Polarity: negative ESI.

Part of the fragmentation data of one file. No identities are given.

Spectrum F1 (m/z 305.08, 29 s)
132.92:10 134.89:100 135.89:11 136.89:35 144.92:15 153.87:19 155.86:13 163.90:13 237.09:59 305.08:11

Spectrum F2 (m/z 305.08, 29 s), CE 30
71.17:7 71.26:8 79.47:7 79.96:15 106.69:7 117.70:7 209.23:9 237.09:100 303.53:28 305.22:12

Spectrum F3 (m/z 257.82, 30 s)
134.89:100 136.89:32 153.87:61 155.86:40 163.84:22 165.84:20 195.81:54 197.81:68 199.80:30 237.09:25

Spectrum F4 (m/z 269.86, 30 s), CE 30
55.36:16 55.55:21 59.75:17 184.88:25 192.36:17 202.89:18 220.85:46 222.85:94 231.88:59 233.88:100

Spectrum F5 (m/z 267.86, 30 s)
267.86:100

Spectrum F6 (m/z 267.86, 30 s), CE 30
60.35:9 61.34:9 66.29:10 68.98:9 184.88:16 202.89:16 220.85:79 220.86:11 221.84:19 231.88:100

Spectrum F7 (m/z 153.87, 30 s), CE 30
71.09:1 118.90:1 153.83:1 153.87:100

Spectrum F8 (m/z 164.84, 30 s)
158.85:6 160.84:100 161.85:6 162.84:93 164.83:29

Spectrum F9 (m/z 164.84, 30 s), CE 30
60.42:2 61.19:2 63.88:2 65.77:2 68.09:2 69.05:2 77.63:2 122.69:2 163.28:2 164.84:100

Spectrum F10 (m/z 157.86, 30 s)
151.87:5 153.87:100 154.87:13 155.86:68 157.86:12

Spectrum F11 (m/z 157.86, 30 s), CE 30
51.13:1 61.99:4 63.66:1 66.17:1 67.37:1 91.02:1 91.88:1 125.87:2 157.86:100 157.91:1

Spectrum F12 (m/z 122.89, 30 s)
122.89:100
